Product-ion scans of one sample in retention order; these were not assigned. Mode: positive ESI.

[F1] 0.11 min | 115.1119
#	mz	rel. int.
1	79.1001	66
2	81.0010	68
3	90.9485	254
4	91.0582	1000
5	95.0167	67
6	96.9960	266
7	108.9593	107

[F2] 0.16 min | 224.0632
#	mz	rel. int.
1	68.0023	726
2	108.9411	808
3	152.1462	871
4	189.1880	840
5	199.9733	845
6	209.0137	1000
7	216.2132	691

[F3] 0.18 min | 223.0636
#	mz	rel. int.
1	64.0954	232
2	65.9681	263
3	165.8781	220
4	209.0132	1000

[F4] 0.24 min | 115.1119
#	mz	rel. int.
1	90.9486	202
2	91.0577	1000
3	92.0577	58
4	95.0165	144
5	96.9960	164
6	108.9591	70

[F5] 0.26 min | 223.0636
#	mz	rel. int.
1	92.0446	224
2	127.0702	212
3	136.9490	233
4	143.0019	217
5	155.9910	219
6	209.0132	1000

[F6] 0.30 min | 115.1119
#	mz	rel. int.
1	81.0009	79
2	81.8884	48
3	87.0145	49
4	90.9483	173
5	91.0576	1000
6	93.0373	52
7	95.0167	58
8	96.9961	271

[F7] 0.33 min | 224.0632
#	mz	rel. int.
1	126.8400	422
2	132.9600	496
3	171.9302	456
4	209.0130	1000

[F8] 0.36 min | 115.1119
#	mz	rel. int.
1	58.9131	43
2	80.0628	38
3	81.0009	84
4	90.9484	101
5	91.0582	1000
6	95.0167	101
7	96.9961	234
8	108.9590	59

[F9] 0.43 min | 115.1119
#	mz	rel. int.
1	81.0009	82
2	90.1143	46
3	90.9483	107
4	91.0577	1000
5	92.0579	47
6	95.0167	121
7	96.9960	271
8	108.9592	73

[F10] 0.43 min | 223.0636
#	mz	rel. int.
1	54.0471	184
2	68.0497	196
3	181.9971	220
4	209.0134	1000
5	214.1157	184

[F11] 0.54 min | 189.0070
#	mz	rel. int.
1	84.9600	1000
2	101.0718	154
3	102.9711	106
4	112.1123	206
5	114.1247	28
6	114.1287	163
7	155.1187	39

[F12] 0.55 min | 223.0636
#	mz	rel. int.
1	94.9823	194
2	118.0759	187
3	179.9179	225
4	207.0339	199
5	209.0132	1000

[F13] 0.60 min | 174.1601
#	mz	rel. int.
1	55.0442	129
2	69.8884	139
3	84.0816	1000
4	86.0607	218
5	113.9607	183
6	113.9648	893

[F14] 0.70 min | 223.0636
#	mz	rel. int.
1	51.0024	198
2	91.0580	188
3	103.9022	178
4	172.1052	201
5	209.0132	1000

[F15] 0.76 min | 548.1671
#	mz	rel. int.
1	53.0747	48
2	55.9130	51
3	176.0676	65
4	180.0394	247
5	198.0487	1000
6	210.0939	51
7	337.0766	128
8	382.1180	61
9	457.0512	57

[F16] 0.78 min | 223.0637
#	mz	rel. int.
1	80.0114	552
2	102.8753	433
3	102.9029	456
4	105.1388	453
5	142.0518	491
6	209.0132	1000

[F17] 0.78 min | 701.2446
#	mz	rel. int.
1	176.0669	1000
2	249.7736	69
3	384.4700	83
4	450.0167	70
5	617.1421	94
6	678.7316	70

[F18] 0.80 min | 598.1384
#	mz	rel. int.
1	53.0368	19
2	55.9377	17
3	57.0077	18
4	176.0668	1000
5	229.9139	18
6	250.2267	16
7	454.4193	18
8	534.6492	19

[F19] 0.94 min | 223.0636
#	mz	rel. int.
1	51.7751	184
2	61.8151	194
3	63.1907	191
4	63.8521	173
5	66.2119	196
6	68.0412	172
7	81.5004	189
8	99.3676	198
9	102.6164	217
10	105.6824	182
11	126.5531	206
12	159.6232	169
13	173.5254	1000
14	209.0132	868

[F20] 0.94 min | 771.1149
#	mz	rel. int.
1	70.0346	21
2	91.9834	18
3	112.9899	17
4	116.9408	19
5	118.9825	22
6	136.0620	1000
7	137.0666	18
8	250.0247	21
9	264.0157	18
10	282.0022	19
11	298.3596	23
12	348.0709	232
13	428.0403	80
14	469.3525	20
15	609.2498	21
16	740.7265	21

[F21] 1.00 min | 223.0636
#	mz	rel. int.
1	91.0580	489
2	107.0288	557
3	209.0128	1000
4	209.1404	519

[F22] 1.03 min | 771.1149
#	mz	rel. int.
1	83.9715	48
2	136.0620	1000
3	205.9739	57
4	322.9940	47
5	342.8547	52
6	348.0725	100
7	380.2736	48
8	405.0880	55
9	428.0406	65

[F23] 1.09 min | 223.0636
#	mz	rel. int.
1	172.8769	189
2	181.7864	212
3	193.2447	203
4	209.0136	1000
5	212.7490	216

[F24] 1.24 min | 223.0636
#	mz	rel. int.
1	77.0884	145
2	149.1401	192
3	185.9928	160
4	209.0135	1000

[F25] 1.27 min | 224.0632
#	mz	rel. int.
1	50.2761	85
2	50.7654	98
3	59.3678	86
4	78.8445	95
5	92.2346	93
6	107.5459	95
7	167.6640	85
8	173.5170	525
9	173.5263	1000
10	189.1261	91
11	209.0135	150

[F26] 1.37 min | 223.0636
#	mz	rel. int.
1	54.8659	88
2	54.8919	84
3	56.8333	79
4	58.6374	88
5	96.8276	91
6	114.3456	91
7	123.3815	80
8	135.8551	88
9	137.2841	85
10	173.5161	335
11	173.5257	1000
12	209.0137	406

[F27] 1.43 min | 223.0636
#	mz	rel. int.
1	72.8752	181
2	91.0580	227
3	133.0520	171
4	209.0137	1000

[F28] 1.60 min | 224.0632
#	mz	rel. int.
1	55.5153	158
2	58.3102	150
3	63.4579	210
4	66.0978	144
5	68.8175	148
6	71.4900	160
7	76.2714	160
8	88.3409	188
9	102.3660	214
10	112.5651	200
11	118.2613	173
12	132.5215	166
13	168.2643	177
14	173.5256	1000
15	178.2665	202
16	209.0128	594

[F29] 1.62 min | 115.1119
#	mz	rel. int.
1	81.0010	150
2	86.0090	44
3	88.0893	40
4	90.9486	218
5	91.0583	1000
6	92.0577	42
7	93.0375	43
8	95.0167	83
9	96.9961	186
10	107.0036	37

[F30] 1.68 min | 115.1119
#	mz	rel. int.
1	59.0429	38
2	79.0216	51
3	81.0010	80
4	90.9483	147
5	91.0582	1000
6	92.0576	52
7	93.0373	44
8	95.0166	77
9	96.9961	181
10	108.9590	60

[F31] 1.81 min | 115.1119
#	mz	rel. int.
1	81.0008	112
2	86.9046	42
3	90.9486	231
4	91.0583	1000
5	92.0580	36
6	92.0613	38
7	93.0374	53
8	95.0167	87
9	96.9960	151
10	108.9589	63
11	111.1043	39

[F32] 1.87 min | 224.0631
#	mz	rel. int.
1	130.9492	310
2	159.1963	252
3	189.0078	253
4	209.0132	1000

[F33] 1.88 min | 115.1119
#	mz	rel. int.
1	81.0010	192
2	90.9485	204
3	91.0583	1000
4	92.0578	55
5	93.0373	56
6	95.0168	206
7	96.9066	45
8	96.9960	172
9	101.8971	41
10	108.9593	45

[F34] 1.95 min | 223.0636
#	mz	rel. int.
1	51.3069	122
2	62.1382	138
3	64.4489	148
4	77.1963	141
5	99.5707	134
6	100.2463	126
7	102.5753	137
8	103.6388	125
9	123.0196	167
10	132.8018	146
11	144.2135	156
12	147.2197	148
13	167.5678	150
14	168.8104	131
15	171.2332	138
16	173.5248	1000
17	209.0133	710
18	219.6044	142

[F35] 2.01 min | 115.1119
#	mz	rel. int.
1	80.9932	41
2	81.0008	103
3	90.9486	226
4	91.0577	1000
5	93.0374	64
6	95.0168	196
7	96.9960	160

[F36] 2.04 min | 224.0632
#	mz	rel. int.
1	54.8993	524
2	62.0710	617
3	140.8387	605
4	209.0130	1000
5	210.0021	575
6	215.0185	549

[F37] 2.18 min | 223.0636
#	mz	rel. int.
1	103.1164	144
2	106.0114	149
3	209.0130	1000
4	214.0777	171
5	220.0141	172

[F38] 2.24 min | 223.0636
#	mz	rel. int.
1	112.9334	198
2	130.0043	280
3	171.1240	215
4	195.8268	200
5	209.0132	1000

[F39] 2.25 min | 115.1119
#	mz	rel. int.
1	81.0008	75
2	82.9736	39
3	86.0606	42
4	90.9485	260
5	91.0583	1000
6	92.0615	44
7	95.0167	161
8	96.9960	169
9	108.9593	45

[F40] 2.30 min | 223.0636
#	mz	rel. int.
1	61.0829	181
2	86.0814	164
3	91.0582	229
4	97.0767	181
5	209.0135	1000

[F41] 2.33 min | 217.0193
#	mz	rel. int.
1	99.0299	157
2	106.9187	120
3	117.0399	1000
4	122.1290	108
5	127.0251	114
6	135.0512	253
7	145.0350	926

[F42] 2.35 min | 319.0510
#	mz	rel. int.
1	117.0408	66
2	119.8926	42
3	145.0349	467
4	169.0363	58
5	185.0665	362
6	187.0472	52
7	195.0505	1000
8	201.0623	56
9	201.9645	44
10	211.0464	56
11	213.0611	690
12	221.0313	54
13	239.0412	47
14	240.8009	42

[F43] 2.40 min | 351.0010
#	mz	rel. int.
1	88.9691	44
2	129.0009	94
3	130.9792	237
4	131.9878	44
5	132.9592	45
6	147.9820	133
7	148.9909	179
8	150.9702	117
9	156.9958	77
10	158.0027	211
11	158.9741	1000
12	160.0184	232
13	165.9926	305
14	172.9910	43
15	174.9700	42
16	176.9847	554
17	184.9905	69
18	188.0131	146
19	191.0017	86
20	191.9730	87
21	199.0055	323
22	200.9863	119
23	206.0257	83
24	217.0175	44
25	218.9970	72
26	220.9754	41
27	227.0004	579
28	228.9805	61

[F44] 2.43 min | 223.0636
#	mz	rel. int.
1	51.6369	94
2	56.0820	93
3	60.2516	88
4	71.8633	81
5	88.4005	89
6	125.7764	77
7	128.2956	97
8	128.3362	76
9	155.2582	94
10	161.5166	101
11	164.7428	96
12	173.5200	1000
13	185.7790	90
14	209.0132	395

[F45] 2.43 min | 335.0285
#	mz	rel. int.
1	80.0678	217
2	98.9762	972
3	100.0816	225
4	102.8508	255
5	116.9870	901
6	143.0025	426
7	158.9965	312
8	161.0130	346
9	162.9927	1000
10	177.0084	303
11	185.0149	265
12	186.9929	422
13	197.7996	236
14	205.0028	300
15	223.0145	406
16	283.7536	269
17	313.7684	242

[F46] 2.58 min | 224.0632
#	mz	rel. int.
1	50.0529	616
2	52.0185	578
3	117.8872	734
4	209.0129	1000

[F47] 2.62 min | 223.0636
#	mz	rel. int.
1	59.0314	260
2	75.1051	259
3	91.0580	284
4	121.0659	322
5	140.9984	272
6	151.0873	289
7	153.9232	288
8	209.0127	1000

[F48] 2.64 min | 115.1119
#	mz	rel. int.
1	53.9300	33
2	79.9560	35
3	81.0007	61
4	90.9483	140
5	91.0582	1000
6	92.0576	67
7	93.0373	53
8	95.0137	42
9	95.0168	165
10	96.9962	174
11	108.9591	73

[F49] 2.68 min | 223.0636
#	mz	rel. int.
1	49.9995	155
2	50.0171	177
3	162.9618	175
4	207.9883	174
5	209.0135	1000

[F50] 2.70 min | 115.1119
#	mz	rel. int.
1	81.0009	46
2	90.9485	160
3	91.0582	1000
4	95.0168	202
5	96.9960	166
6	97.0577	38
7	108.9590	69
8	112.1118	40

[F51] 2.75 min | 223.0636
#	mz	rel. int.
1	56.9904	183
2	91.0581	263
3	91.1124	215
4	105.0589	180
5	114.9490	190
6	119.1228	171
7	131.9445	208
8	145.9629	216
9	183.9643	220
10	209.0136	1000

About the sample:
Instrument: Thermo Fusion
Material: metabolite standards
Run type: standard
Study: THSTI Mass Spectral Library for Metabolomics
